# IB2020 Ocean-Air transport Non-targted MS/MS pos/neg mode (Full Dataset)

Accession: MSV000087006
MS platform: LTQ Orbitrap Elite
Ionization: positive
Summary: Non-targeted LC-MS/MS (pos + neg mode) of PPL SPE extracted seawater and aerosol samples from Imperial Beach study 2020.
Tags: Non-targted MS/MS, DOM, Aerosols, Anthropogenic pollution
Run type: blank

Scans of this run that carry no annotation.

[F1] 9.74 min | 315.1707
m/z, Height
114.961, 3
115.967, 1
116.974, 1
153.101, 3
154.108, 34
170.085, 63
181.087, 2
186.165, 2
283.114, 2
315.170, 100

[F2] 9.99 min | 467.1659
m/z, Height
133.065, 13
193.031, 8
205.032, 6
207.047, 10
248.086, 20
249.093, 24
260.107, 7
262.101, 35
263.110, 21
276.118, 11
302.997, 5
304.148, 14
329.048, 6
341.050, 6
343.066, 5
364.193, 8
383.098, 6
426.137, 7
439.145, 29
444.149, 23
462.161, 100
467.168, 6

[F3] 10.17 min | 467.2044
m/z, Height
198.965, 35
213.099, 2
220.057, 3
220.169, 1
224.945, 3
233.061, 2
234.069, 5
242.954, 24
246.092, 2
301.022, 2
304.152, 1
311.089, 49
313.021, 4
327.036, 2
355.079, 100
383.102, 1
409.387, 1
437.896, 1
439.145, 8
449.233, 4
462.161, 3
467.204, 97

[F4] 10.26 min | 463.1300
m/z, Height
125.872, 2
135.141, 1
169.091, 1
183.000, 1
236.858, 1
243.823, 1
305.375, 1
337.871, 1
369.079, 2
381.119, 5
393.102, 2
397.111, 17
399.125, 7
403.317, 3
415.122, 3
417.138, 45
420.127, 1
422.146, 2
435.149, 100
440.155, 9
458.164, 7
459.181, 2

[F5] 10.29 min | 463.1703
m/z, Height
69.045, 2
100.878, 2
130.971, 2
133.064, 2
207.015, 4
238.045, 2
292.966, 2
309.256, 2
381.119, 5
393.097, 2
397.112, 14
399.127, 9
403.195, 2
403.319, 3
415.121, 3
417.138, 38
419.228, 4
435.149, 100
440.154, 7
458.166, 7
459.054, 2
459.183, 3

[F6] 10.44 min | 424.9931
m/z, Height
73.070, 1
85.933, 1
107.056, 1
126.130, 2
174.139, 1
190.108, 2
233.017, 2
247.147, 2
310.876, 1
356.406, 2
369.986, 2
380.827, 2
409.270, 2
424.992, 100

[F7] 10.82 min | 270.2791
m/z, Height
270.046, 12
270.130, 12
270.225, 4
270.279, 100

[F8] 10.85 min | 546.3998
m/z, Height
64.072, 5
73.029, 12
85.863, 6
87.044, 9
92.045, 5
111.997, 4
133.086, 9
138.140, 6
159.065, 16
162.948, 5
213.116, 5
227.249, 5
243.000, 5
276.999, 5
281.978, 5
364.095, 5
381.302, 15
403.260, 5
427.002, 5
448.011, 5
546.404, 100

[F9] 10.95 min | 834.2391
m/z, Height
91.057, 26
149.045, 16
167.055, 53
221.083, 12
225.043, 30
239.095, 80
240.095, 18
241.092, 18
285.009, 17
299.061, 100
300.062, 31
301.059, 43
303.021, 13
355.069, 74
356.070, 37
357.068, 47
359.028, 39
360.028, 22
361.026, 28
373.079, 19
375.078, 11
417.037, 12

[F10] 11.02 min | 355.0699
m/z, Height
73.046, 7
91.057, 100
93.036, 3
95.085, 1
109.067, 5
114.073, 11
133.104, 1
254.246, 1
266.999, 2
268.978, 31
285.009, 70
286.988, 23
303.020, 46
304.999, 4
339.036, 3
345.065, 1
355.069, 76

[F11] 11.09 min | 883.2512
m/z, Height
55.950, 59
69.090, 78
122.865, 71
127.117, 100
130.902, 77
134.971, 67
149.989, 74
196.902, 78
213.085, 68
214.913, 76
228.047, 74
295.102, 66
309.848, 67
366.767, 77
403.814, 72
439.683, 75
445.978, 83
521.481, 68
574.068, 88
845.054, 74

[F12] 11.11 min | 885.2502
m/z, Height
72.918, 99
88.110, 51
144.156, 68
161.102, 66
251.015, 57
401.954, 60
423.389, 65
524.684, 73
574.238, 62
654.868, 68
700.444, 100
706.275, 61
711.520, 62
713.196, 66
723.106, 65
874.636, 71

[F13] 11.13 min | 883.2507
m/z, Height
66.938, 72
76.061, 83
88.990, 90
116.944, 85
118.949, 85
128.069, 86
187.178, 76
228.820, 82
283.262, 100
399.350, 86
547.398, 74
558.933, 85
588.728, 94
633.175, 81
643.749, 90
854.281, 91

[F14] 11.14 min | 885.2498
m/z, Height
50.053, 68
92.017, 59
100.095, 59
123.166, 57
185.015, 58
225.127, 64
241.808, 64
248.963, 65
304.697, 64
321.938, 64
487.896, 72
533.397, 100
653.928, 67
712.493, 61
817.181, 61
842.499, 62
859.582, 70

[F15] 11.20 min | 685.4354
m/z, Height
670.408, 1
685.434, 100

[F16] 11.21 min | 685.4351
m/z, Height
670.415, 1
685.435, 100

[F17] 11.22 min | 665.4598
m/z, Height
78.038, 2
120.882, 2
233.814, 2
245.042, 2
261.166, 2
262.271, 2
408.208, 2
415.344, 2
439.203, 6
440.207, 15
441.209, 12
445.246, 2
450.745, 2
478.995, 2
479.725, 2
495.264, 14
496.268, 74
497.271, 100
552.331, 19
553.333, 43
609.394, 4
665.453, 14

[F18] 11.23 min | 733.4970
m/z, Height
55.894, 4
57.988, 4
69.044, 100
70.042, 7
70.048, 12
120.069, 4
133.174, 4
159.809, 4
169.046, 7
182.904, 4
187.051, 4
197.175, 4
245.210, 4
251.127, 4
443.369, 4
445.127, 4
463.297, 4
477.319, 4
553.328, 7
565.520, 4
575.620, 4
715.792, 4

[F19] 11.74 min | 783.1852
m/z, Height
615.814, 1
781.176, 1
783.185, 100

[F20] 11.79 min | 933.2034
m/z, Height
79.107, 6
82.046, 6
118.121, 7
154.121, 6
177.060, 7
215.037, 7
300.677, 7
352.959, 8
397.328, 11
439.941, 7
491.967, 10
669.311, 7
671.711, 7
915.988, 7
933.200, 100

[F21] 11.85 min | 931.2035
m/z, Height
80.103, 3
181.075, 4
204.909, 3
264.980, 4
338.778, 4
376.234, 4
479.132, 4
533.369, 4
699.182, 4
699.696, 4
760.121, 4
931.201, 100

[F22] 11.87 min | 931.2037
m/z, Height
53.965, 4
70.980, 4
83.050, 4
98.966, 4
114.055, 4
246.020, 4
396.825, 4
450.998, 4
454.751, 4
471.798, 4
653.819, 4
722.154, 4
886.705, 4
931.204, 100

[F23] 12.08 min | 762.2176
m/z, Height
91.057, 39
149.045, 19
167.055, 62
169.052, 22
225.043, 19
227.040, 15
239.095, 36
240.096, 19
241.092, 33
299.061, 74
300.062, 52
301.059, 100
302.060, 34
303.056, 17
346.973, 14
357.067, 20
359.028, 32
360.028, 28
361.026, 69
362.027, 28
363.023, 20
417.034, 21

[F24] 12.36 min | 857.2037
m/z, Height
842.173, 1
855.203, 8
857.203, 100

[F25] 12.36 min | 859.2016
m/z, Height
55.979, 1
77.023, 1
82.117, 1
86.105, 1
110.945, 1
127.862, 1
164.060, 1
169.153, 1
179.958, 1
221.024, 1
253.312, 1
256.809, 1
271.225, 1
382.939, 1
425.654, 1
474.476, 1
549.164, 1
626.044, 1
859.202, 100

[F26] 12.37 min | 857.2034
m/z, Height
55.910, 1
81.879, 1
112.966, 1
113.870, 1
114.841, 1
120.950, 1
134.829, 1
243.167, 1
245.756, 1
270.196, 1
306.108, 1
319.815, 1
322.691, 1
378.185, 1
395.657, 1
413.005, 1
499.350, 1
503.475, 1
827.038, 1
842.166, 1
849.233, 1
857.203, 100

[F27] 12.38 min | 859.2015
m/z, Height
56.904, 2
107.948, 2
117.891, 2
153.907, 2
156.835, 2
168.901, 3
239.903, 2
271.974, 3
332.315, 3
447.541, 3
492.755, 3
541.616, 3
754.714, 2
859.201, 100

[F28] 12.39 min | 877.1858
m/z, Height
86.018, 5
87.094, 4
89.981, 5
106.013, 5
137.001, 8
143.099, 4
163.877, 4
211.020, 8
253.877, 4
285.038, 7
359.055, 25
433.077, 13
467.101, 34
541.119, 100
546.376, 4
585.790, 4
615.138, 10
631.190, 4
646.193, 4
650.601, 4
689.251, 4
737.655, 6

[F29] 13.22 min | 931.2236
m/z, Height
916.185, 1
917.185, 1
929.222, 4
931.223, 100

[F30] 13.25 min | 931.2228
m/z, Height
112.976, 1
160.174, 1
275.865, 1
400.318, 1
405.270, 1
407.685, 1
493.441, 1
559.839, 1
591.052, 1
624.666, 1
627.279, 1
874.103, 1
915.182, 1
929.219, 6
931.222, 100

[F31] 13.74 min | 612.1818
m/z, Height
91.057, 48
149.045, 10
167.055, 31
221.084, 10
239.094, 55
240.095, 18
241.091, 25
285.009, 21
286.009, 8
287.010, 14
299.061, 38
300.062, 16
301.059, 35
303.019, 12
305.018, 11
355.069, 58
356.070, 37
357.067, 100
373.078, 10
375.078, 20
417.035, 9
420.992, 19

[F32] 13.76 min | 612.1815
m/z, Height
91.057, 44
167.055, 30
221.083, 9
239.094, 53
240.095, 17
241.091, 27
268.977, 8
285.008, 19
286.010, 9
287.010, 14
299.061, 38
300.061, 17
301.058, 32
303.019, 12
305.018, 10
355.069, 57
356.069, 38
357.067, 100
373.078, 10
375.077, 21
417.035, 8
420.992, 19

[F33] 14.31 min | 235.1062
m/z, Height
61.068, 1
68.963, 1
111.053, 17
113.963, 2
131.974, 3
151.039, 45
165.855, 1
207.032, 1
207.053, 1
211.928, 1
223.812, 1
224.927, 2
226.893, 1
229.927, 1
235.106, 100

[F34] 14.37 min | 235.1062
m/z, Height
111.053, 17
113.964, 1
131.974, 2
151.039, 44
200.091, 1
207.054, 1
211.928, 1
211.974, 1
224.928, 1
226.894, 1
229.927, 1
235.106, 100

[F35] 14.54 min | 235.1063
m/z, Height
111.053, 17
111.974, 1
113.963, 1
131.974, 2
151.039, 48
201.108, 1
211.928, 1
212.014, 1
224.928, 1
226.895, 1
229.928, 1
232.060, 1
235.106, 100

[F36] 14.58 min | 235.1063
m/z, Height
50.998, 1
111.053, 16
113.964, 1
131.974, 2
151.039, 46
207.055, 1
211.929, 1
226.894, 1
229.929, 1
235.106, 100

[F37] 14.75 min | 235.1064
m/z, Height
111.053, 16
113.963, 1
131.974, 2
151.039, 43
207.053, 1
211.928, 1
226.891, 1
229.927, 2
235.106, 100

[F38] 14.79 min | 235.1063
m/z, Height
111.053, 16
113.964, 1
131.974, 1
151.039, 47
201.944, 1
211.927, 1
224.927, 1
226.893, 1
229.927, 1
235.106, 100

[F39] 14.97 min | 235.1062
m/z, Height
111.053, 16
113.964, 1
131.974, 2
151.039, 47
207.054, 1
229.928, 1
235.106, 100

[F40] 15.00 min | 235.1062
m/z, Height
111.053, 16
151.039, 45
235.106, 100
